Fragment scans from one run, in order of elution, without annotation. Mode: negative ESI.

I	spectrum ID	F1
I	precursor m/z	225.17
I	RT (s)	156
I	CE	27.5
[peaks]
209.19 ... 6
208.17 ... 5
207.16 ... 55
193.16 ... 3
192.02 ... 18
181.06 ... 3
143.07 ... 27
126.07 ... 2
125.02 ... 8
83.99 ... 3
83.06 ... 100
80.93 ... 15

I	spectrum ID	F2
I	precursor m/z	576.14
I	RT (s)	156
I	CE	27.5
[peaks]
560.24 ... 6
559.14 ... 100
558.17 ... 5
557.45 ... 4
517.21 ... 13
500.21 ... 8
414.13 ... 14
397.25 ... 3
396.44 ... 2
355.26 ... 5

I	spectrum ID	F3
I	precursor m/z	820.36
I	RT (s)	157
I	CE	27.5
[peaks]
806.31 ... 24
803.34 ... 56
802.32 ... 100
801.17 ... 33
798.16 ... 20
797.24 ... 26
795.56 ... 32
794.13 ... 20
790.55 ... 20
789.51 ... 46
788.20 ... 73
779.96 ... 28
771.48 ... 21
760.24 ... 22
751.16 ... 21
624.18 ... 24
621.51 ... 28
404.30 ... 22

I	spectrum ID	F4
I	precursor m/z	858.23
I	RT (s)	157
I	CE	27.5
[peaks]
849.04 ... 37
841.13 ... 12
840.28 ... 63
839.36 ... 5
837.00 ... 3
836.22 ... 29
834.19 ... 7
831.29 ... 3
828.04 ... 22
827.23 ... 100
818.71 ... 7
817.89 ... 7
805.11 ... 3
757.08 ... 6
748.92 ... 5
748.11 ... 18
726.04 ... 4
517.44 ... 5

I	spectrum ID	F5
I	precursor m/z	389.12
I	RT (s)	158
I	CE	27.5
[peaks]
373.96 ... 3
309.15 ... 4
308.10 ... 16
307.05 ... 100
292.17 ... 3
290.16 ... 2
289.10 ... 15
264.12 ... 5
263.12 ... 35
248.13 ... 8
245.11 ... 7
233.08 ... 4
231.19 ... 2
230.03 ... 3
195.10 ... 4

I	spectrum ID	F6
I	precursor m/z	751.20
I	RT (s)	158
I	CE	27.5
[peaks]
742.41 ... 18
741.79 ... 100
737.22 ... 13
736.03 ... 10
734.08 ... 12
733.20 ... 79
729.87 ... 5
729.02 ... 29
727.12 ... 14
720.90 ... 11
720.12 ... 48
711.04 ... 13
595.46 ... 6
505.33 ... 22
504.19 ... 68
474.25 ... 13
407.19 ... 11
377.32 ... 9

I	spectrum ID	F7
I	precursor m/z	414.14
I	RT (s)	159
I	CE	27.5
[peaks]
398.15 ... 7
397.12 ... 100
396.17 ... 16
355.13 ... 4
354.13 ... 4
353.12 ... 29
342.18 ... 5
341.05 ... 47
334.19 ... 5
323.22 ... 2
311.20 ... 2
294.06 ... 4
293.11 ... 3
275.12 ... 2
192.02 ... 3
189.98 ... 16

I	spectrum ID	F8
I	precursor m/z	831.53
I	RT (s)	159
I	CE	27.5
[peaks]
813.95 ... 28
812.92 ... 29
811.98 ... 24
800.76 ... 40
800.09 ... 100
799.24 ... 79
787.16 ... 39
786.09 ... 22
782.96 ... 42
781.72 ... 22
777.45 ... 23
735.49 ... 27
734.76 ... 22
733.99 ... 67
732.09 ... 21
610.33 ... 29
609.56 ... 27
414.57 ... 21

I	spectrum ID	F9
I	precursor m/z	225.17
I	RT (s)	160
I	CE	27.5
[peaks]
209.13 ... 6
208.22 ... 5
207.12 ... 58
192.07 ... 10
180.97 ... 2
143.12 ... 18
124.93 ... 9
84.06 ... 4
82.96 ... 100
81.02 ... 16

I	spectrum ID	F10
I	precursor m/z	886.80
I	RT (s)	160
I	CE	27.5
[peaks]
877.65 ... 35
870.05 ... 3
869.40 ... 29
868.72 ... 100
867.79 ... 9
865.58 ... 4
864.73 ... 21
862.63 ... 5
860.01 ... 7
859.15 ... 6
856.23 ... 73
855.46 ... 67
854.15 ... 5
846.80 ... 18
842.51 ... 3
833.81 ... 6
554.40 ... 9
446.30 ... 5

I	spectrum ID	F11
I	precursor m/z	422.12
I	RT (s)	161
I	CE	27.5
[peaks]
406.06 ... 8
405.03 ... 100
379.10 ... 3
378.03 ... 35
334.11 ... 6

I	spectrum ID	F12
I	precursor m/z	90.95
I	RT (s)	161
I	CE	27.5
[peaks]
90.91 ... 100
89.02 ... 2
75.00 ... 1
70.86 ... 7
59.00 ... 7

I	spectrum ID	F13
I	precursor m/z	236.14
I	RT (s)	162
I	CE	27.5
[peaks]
220.22 ... 5
219.12 ... 3
218.04 ... 4
206.02 ... 3
193.12 ... 4
191.98 ... 35
175.08 ... 3
165.07 ... 2
164.03 ... 34
148.05 ... 6
147.02 ... 88
118.01 ... 2
103.06 ... 2
89.07 ... 5
87.93 ... 100

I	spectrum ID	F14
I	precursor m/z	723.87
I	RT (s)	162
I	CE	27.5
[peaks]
707.90 ... 38
706.91 ... 43
706.20 ... 80
705.28 ... 49
704.35 ... 54
701.98 ... 75
694.21 ... 23
688.36 ... 25
687.18 ... 27
679.26 ... 42
675.75 ... 20
664.38 ... 21
661.31 ... 32
643.46 ... 26
609.88 ... 29
487.08 ... 29
485.98 ... 100
451.48 ... 20

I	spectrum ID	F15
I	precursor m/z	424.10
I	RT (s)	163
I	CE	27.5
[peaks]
407.09 ... 100
406.02 ... 21
378.99 ... 8

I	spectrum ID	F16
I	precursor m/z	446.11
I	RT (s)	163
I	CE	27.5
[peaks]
428.99 ... 9
402.07 ... 2
367.19 ... 18
366.15 ... 100
364.13 ... 14
334.08 ... 8

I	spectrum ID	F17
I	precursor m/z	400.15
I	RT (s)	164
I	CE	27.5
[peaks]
383.04 ... 100
207.14 ... 16
192.01 ... 37
190.05 ... 9

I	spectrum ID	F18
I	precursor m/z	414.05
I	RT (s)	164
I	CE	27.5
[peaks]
397.22 ... 3
396.13 ... 3
355.17 ... 100
338.11 ... 22

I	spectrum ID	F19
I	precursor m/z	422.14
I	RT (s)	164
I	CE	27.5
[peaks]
406.08 ... 4
405.10 ... 100
378.06 ... 23
334.16 ... 5
287.12 ... 4

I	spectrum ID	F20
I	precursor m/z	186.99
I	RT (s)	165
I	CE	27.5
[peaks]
186.91 ... 100
125.03 ... 2
108.02 ... 2
106.98 ... 57
80.97 ... 27
79.83 ... 31

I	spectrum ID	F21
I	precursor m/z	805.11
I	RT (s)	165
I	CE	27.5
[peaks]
795.73 ... 22
789.29 ... 34
788.34 ... 87
787.16 ... 100
786.21 ... 68
779.01 ... 26
761.27 ... 34
760.47 ... 30
712.02 ... 19
693.30 ... 98
536.52 ... 30
487.92 ... 32
424.29 ... 26
414.06 ... 32
407.07 ... 38
403.17 ... 29
402.30 ... 77
401.24 ... 20

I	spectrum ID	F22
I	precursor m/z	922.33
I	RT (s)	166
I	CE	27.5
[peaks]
913.20 ... 14
905.13 ... 19
904.16 ... 82
900.89 ... 10
900.25 ... 20
898.23 ... 6
895.92 ... 4
892.07 ... 33
891.23 ... 100
883.20 ... 9
882.18 ... 7
824.22 ... 10
823.18 ... 27
821.10 ... 6
812.73 ... 10
811.89 ... 18
554.40 ... 9
400.26 ... 5

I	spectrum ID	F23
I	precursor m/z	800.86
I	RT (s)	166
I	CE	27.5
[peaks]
784.22 ... 9
782.47 ... 3
727.80 ... 2
400.23 ... 100
383.28 ... 7

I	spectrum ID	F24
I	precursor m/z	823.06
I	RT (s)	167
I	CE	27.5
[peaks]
812.96 ... 4
807.10 ... 2
806.22 ... 100
804.40 ... 5
803.78 ... 2
789.31 ... 34
422.17 ... 30
405.17 ... 10
400.23 ... 28
383.17 ... 3

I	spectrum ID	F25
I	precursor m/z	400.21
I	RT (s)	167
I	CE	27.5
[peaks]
383.13 ... 84
207.01 ... 48
192.01 ... 100
190.05 ... 22
145.95 ... 2

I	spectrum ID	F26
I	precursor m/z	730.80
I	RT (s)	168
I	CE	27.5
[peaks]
720.36 ... 69
714.18 ... 24
713.14 ... 100
712.10 ... 68
711.29 ... 41
707.80 ... 54
700.15 ... 35
691.88 ... 51
685.20 ... 97
680.50 ... 24
675.02 ... 91
670.59 ... 27
668.50 ... 32
667.69 ... 23
651.32 ... 29
632.50 ... 27
425.42 ... 24
423.20 ... 27

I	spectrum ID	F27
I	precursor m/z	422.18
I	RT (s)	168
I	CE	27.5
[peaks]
406.04 ... 17
405.08 ... 100
379.19 ... 4
378.02 ... 15
334.26 ... 4
287.21 ... 3

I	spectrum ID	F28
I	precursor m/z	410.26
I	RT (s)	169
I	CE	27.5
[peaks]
393.27 ... 23
392.22 ... 93
391.12 ... 3
367.33 ... 3
366.25 ... 8
365.33 ... 2
348.24 ... 2
282.22 ... 11
281.16 ... 100
264.23 ... 5
263.15 ... 47
219.10 ... 17
127.93 ... 29

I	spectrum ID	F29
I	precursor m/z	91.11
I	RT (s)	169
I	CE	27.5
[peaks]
90.99 ... 100
88.95 ... 4
70.97 ... 6
58.98 ... 6

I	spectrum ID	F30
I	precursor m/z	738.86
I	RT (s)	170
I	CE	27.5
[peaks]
729.97 ... 37
721.87 ... 14
721.12 ... 93
717.10 ... 14
711.40 ... 5
710.31 ... 13
708.96 ... 14
708.04 ... 100
699.56 ... 16
698.91 ... 12
674.61 ... 2
667.30 ... 2
666.34 ... 7
646.17 ... 8
637.08 ... 6
615.16 ... 4
563.30 ... 3
515.38 ... 3

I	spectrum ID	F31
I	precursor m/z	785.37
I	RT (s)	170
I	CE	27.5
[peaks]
775.01 ... 68
769.14 ... 24
768.07 ... 54
767.03 ... 55
766.15 ... 29
762.27 ... 21
755.17 ... 29
753.51 ... 100
750.27 ... 16
723.89 ... 25
713.03 ... 16
704.44 ... 33
633.65 ... 29
630.90 ... 16
550.18 ... 23
496.07 ... 31
422.06 ... 29
415.88 ... 26

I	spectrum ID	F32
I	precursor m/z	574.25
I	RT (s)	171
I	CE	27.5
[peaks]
352.21 ... 100

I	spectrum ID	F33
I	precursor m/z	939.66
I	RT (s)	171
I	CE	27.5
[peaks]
930.27 ... 15
929.28 ... 4
922.63 ... 15
921.63 ... 64
917.81 ... 21
916.73 ... 7
915.47 ... 5
910.09 ... 6
909.48 ... 17
908.63 ... 100
907.14 ... 3
899.60 ... 6
894.17 ... 3
887.40 ... 3
877.57 ... 3
748.67 ... 6
747.83 ... 3
680.55 ... 4

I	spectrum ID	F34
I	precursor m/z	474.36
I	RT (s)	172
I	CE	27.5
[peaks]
465.79 ... 2
457.12 ... 5
456.23 ... 14
454.90 ... 5
446.12 ... 3
440.05 ... 2
431.14 ... 3
430.18 ... 5
412.22 ... 2
402.12 ... 2
308.10 ... 5
279.15 ... 2
251.17 ... 3
227.04 ... 12
225.98 ... 100
225.22 ... 9
192.05 ... 3
166.94 ... 3

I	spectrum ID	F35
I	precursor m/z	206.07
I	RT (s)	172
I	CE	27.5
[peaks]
161.94 ... 100

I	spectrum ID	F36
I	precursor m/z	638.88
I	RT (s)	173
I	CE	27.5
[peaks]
629.57 ... 21
622.37 ... 53
621.21 ... 100
620.07 ... 91
618.91 ... 22
616.53 ... 24
609.03 ... 50
607.52 ... 78
601.93 ... 23
596.47 ... 23
593.10 ... 29
576.19 ... 31
541.09 ... 39
525.90 ... 19
518.36 ... 28
474.32 ... 44
472.15 ... 34
338.36 ... 19

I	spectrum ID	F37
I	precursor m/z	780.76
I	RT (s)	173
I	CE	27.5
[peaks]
771.47 ... 100
765.61 ... 64
764.35 ... 53
763.19 ... 57
762.08 ... 45
760.96 ... 14
759.48 ... 17
757.80 ... 37
756.78 ... 30
749.69 ... 21
740.14 ... 25
739.13 ... 24
736.26 ... 48
690.80 ... 24
674.23 ... 21
660.47 ... 21
617.10 ... 28
482.41 ... 39

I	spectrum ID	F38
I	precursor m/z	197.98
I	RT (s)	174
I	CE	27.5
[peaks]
181.00 ... 100

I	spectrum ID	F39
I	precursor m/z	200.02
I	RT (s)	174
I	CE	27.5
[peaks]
182.95 ... 100
181.95 ... 20

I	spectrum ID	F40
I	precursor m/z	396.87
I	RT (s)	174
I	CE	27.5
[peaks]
198.09 ... 100
181.07 ... 2

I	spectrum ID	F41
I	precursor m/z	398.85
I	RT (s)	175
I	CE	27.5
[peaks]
199.95 ... 15
199.00 ... 80
197.98 ... 100

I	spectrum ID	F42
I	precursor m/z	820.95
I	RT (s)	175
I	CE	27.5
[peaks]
622.05 ... 74
621.06 ... 26
620.02 ... 100
423.13 ... 12
422.08 ... 3
421.02 ... 22

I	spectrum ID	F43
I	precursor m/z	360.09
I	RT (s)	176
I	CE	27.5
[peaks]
341.97 ... 4
312.15 ... 51
300.06 ... 5
269.93 ... 100
198.09 ... 21

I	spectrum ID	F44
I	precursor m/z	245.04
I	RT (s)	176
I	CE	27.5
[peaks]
201.06 ... 100

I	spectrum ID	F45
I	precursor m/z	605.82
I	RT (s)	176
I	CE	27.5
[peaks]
359.99 ... 100
311.97 ... 7
270.03 ... 16
197.97 ... 13

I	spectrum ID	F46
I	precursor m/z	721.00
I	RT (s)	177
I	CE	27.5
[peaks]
359.96 ... 100
312.11 ... 11
294.05 ... 2
269.96 ... 24

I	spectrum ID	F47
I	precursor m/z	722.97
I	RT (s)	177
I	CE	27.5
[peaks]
362.06 ... 5
361.08 ... 35
360.06 ... 100
313.12 ... 3
312.11 ... 11
293.95 ... 3
270.99 ... 6
269.99 ... 26

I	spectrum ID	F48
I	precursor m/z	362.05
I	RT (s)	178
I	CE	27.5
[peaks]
344.06 ... 6
342.92 ... 4
326.09 ... 4
325.12 ... 2
314.13 ... 45
313.02 ... 24
312.16 ... 5
302.13 ... 5
301.08 ... 2
284.15 ... 2
272.06 ... 100
271.07 ... 51
270.05 ... 16
200.11 ... 23
199.05 ... 8
198.01 ... 5

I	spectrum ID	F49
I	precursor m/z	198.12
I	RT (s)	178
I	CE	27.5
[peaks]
182.01 ... 7
180.93 ... 100
164.93 ... 4

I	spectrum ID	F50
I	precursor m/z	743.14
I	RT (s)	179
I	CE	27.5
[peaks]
654.13 ... 9
652.99 ... 100
582.19 ... 5
581.09 ... 33
563.07 ... 19
490.98 ... 5
360.05 ... 5
312.15 ... 2
292.11 ... 4
270.05 ... 4

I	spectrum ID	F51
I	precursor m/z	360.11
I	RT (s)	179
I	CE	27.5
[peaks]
341.99 ... 7
324.09 ... 8
312.07 ... 39
299.91 ... 5
282.11 ... 3
269.90 ... 100
198.02 ... 22

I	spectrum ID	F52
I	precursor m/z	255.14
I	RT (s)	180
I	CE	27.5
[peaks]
255.07 ... 9
241.09 ... 16
239.96 ... 100
237.11 ... 2
213.07 ... 2
212.07 ... 31
211.18 ... 3

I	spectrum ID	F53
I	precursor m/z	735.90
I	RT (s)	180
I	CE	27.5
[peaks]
625.36 ... 7
624.50 ... 12
623.57 ... 3
360.13 ... 100
312.20 ... 7
300.00 ... 2
270.00 ... 21

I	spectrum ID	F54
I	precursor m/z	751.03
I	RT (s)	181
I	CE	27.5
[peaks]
631.10 ... 2
375.20 ... 100
255.02 ... 39

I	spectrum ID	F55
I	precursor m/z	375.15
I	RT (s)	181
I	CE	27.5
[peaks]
255.11 ... 100
241.09 ... 3

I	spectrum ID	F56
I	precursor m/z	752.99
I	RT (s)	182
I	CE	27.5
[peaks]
632.09 ... 3
377.19 ... 10
376.12 ... 100
375.15 ... 87
256.18 ... 24
255.08 ... 38
241.04 ... 4

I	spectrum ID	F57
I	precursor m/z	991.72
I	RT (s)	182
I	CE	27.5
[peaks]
982.13 ... 12
977.23 ... 28
976.26 ... 100
974.18 ... 17
973.27 ... 47
968.68 ... 6
967.79 ... 21
966.96 ... 19
933.38 ... 3
923.98 ... 7
885.74 ... 7
876.71 ... 5
838.06 ... 4
837.23 ... 13
828.17 ... 6
614.21 ... 4
483.36 ... 6
482.32 ... 21

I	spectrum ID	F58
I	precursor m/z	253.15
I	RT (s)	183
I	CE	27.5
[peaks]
235.13 ... 7
234.01 ... 4
210.17 ... 4
209.18 ... 45
208.55 ... 3
204.02 ... 2
178.04 ... 14
132.03 ... 5
131.02 ... 100
112.94 ... 6
86.94 ... 4
73.91 ... 7

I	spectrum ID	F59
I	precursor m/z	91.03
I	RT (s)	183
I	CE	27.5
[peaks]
90.89 ... 100
88.94 ... 2
70.93 ... 7
58.98 ... 5

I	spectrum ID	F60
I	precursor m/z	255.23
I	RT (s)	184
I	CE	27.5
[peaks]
255.20 ... 25
241.03 ... 19
240.17 ... 100
237.96 ... 3
237.04 ... 32
235.90 ... 11
224.06 ... 6
213.10 ... 10
212.17 ... 71
211.38 ... 11
210.36 ... 5
197.22 ... 5
195.16 ... 3
182.97 ... 4
153.86 ... 4
143.58 ... 3
131.11 ... 5

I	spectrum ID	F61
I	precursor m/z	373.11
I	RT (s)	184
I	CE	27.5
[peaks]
356.19 ... 2
355.05 ... 6
328.23 ... 3
327.15 ... 4
285.00 ... 26
283.12 ... 24
257.15 ... 7
255.08 ... 65
243.04 ... 18
241.05 ... 100

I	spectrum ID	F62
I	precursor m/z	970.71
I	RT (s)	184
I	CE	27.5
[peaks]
961.74 ... 2
960.96 ... 9
953.13 ... 45
952.30 ... 100
943.78 ... 3
916.77 ... 3
787.49 ... 2
786.53 ... 19
785.91 ... 20
778.06 ... 3
777.12 ... 9
746.13 ... 7
738.17 ... 3
737.25 ... 22
349.17 ... 6

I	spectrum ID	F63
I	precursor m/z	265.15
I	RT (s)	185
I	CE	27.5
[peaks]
223.04 ... 5
206.02 ... 13
194.95 ... 10
193.92 ... 100
151.89 ... 4

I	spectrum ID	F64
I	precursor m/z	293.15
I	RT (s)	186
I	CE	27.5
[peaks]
250.08 ... 14
249.01 ... 100
213.07 ... 8

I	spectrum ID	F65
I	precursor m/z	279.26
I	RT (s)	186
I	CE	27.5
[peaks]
262.03 ... 29
261.09 ... 100
259.85 ... 27
249.12 ... 26
237.27 ... 14
235.96 ... 79
235.06 ... 69
234.04 ... 34
232.35 ... 15
228.91 ... 11
224.23 ... 14
218.20 ... 70
217.18 ... 27
207.33 ... 25
206.03 ... 16
190.03 ... 57
153.05 ... 19
151.75 ... 21

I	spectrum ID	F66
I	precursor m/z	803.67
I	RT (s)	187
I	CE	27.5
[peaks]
693.43 ... 19
692.82 ... 42
691.97 ... 100

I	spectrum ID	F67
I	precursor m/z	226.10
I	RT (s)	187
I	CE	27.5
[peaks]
183.00 ... 5
181.94 ... 45
180.93 ... 100

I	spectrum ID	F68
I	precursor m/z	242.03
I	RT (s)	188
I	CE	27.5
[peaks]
225.08 ... 100

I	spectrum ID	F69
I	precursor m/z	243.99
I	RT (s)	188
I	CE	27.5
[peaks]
226.97 ... 100

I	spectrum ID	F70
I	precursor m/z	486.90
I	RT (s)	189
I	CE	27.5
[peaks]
243.98 ... 87
243.10 ... 10
242.01 ... 100
227.00 ... 6
224.99 ... 7

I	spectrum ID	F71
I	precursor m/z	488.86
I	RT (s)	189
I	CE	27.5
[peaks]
245.03 ... 29
244.01 ... 100
243.01 ... 31
241.96 ... 30
226.99 ... 6

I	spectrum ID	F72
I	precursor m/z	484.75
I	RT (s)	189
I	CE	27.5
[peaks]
241.93 ... 100
225.01 ... 6

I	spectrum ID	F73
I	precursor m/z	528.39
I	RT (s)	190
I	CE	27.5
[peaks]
526.88 ... 5
510.87 ... 19
509.96 ... 16
508.88 ... 37
493.18 ... 4
390.11 ... 4
367.22 ... 17
366.10 ... 100
358.25 ... 5
335.09 ... 6
334.15 ... 31
301.24 ... 4
300.24 ... 13
282.15 ... 2
244.07 ... 6

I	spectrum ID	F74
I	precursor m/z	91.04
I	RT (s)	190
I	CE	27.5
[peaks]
90.99 ... 100
88.98 ... 3
70.97 ... 9
58.92 ... 7

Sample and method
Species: Rattus norvegicus
Mass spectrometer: Thermo Q Exactive Orbitrap
Material: brain tissue
Method: negative mode, reversed phase C18-PFP
Run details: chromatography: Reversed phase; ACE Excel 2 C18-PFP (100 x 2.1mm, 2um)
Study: Cocaine administration and withdrawal
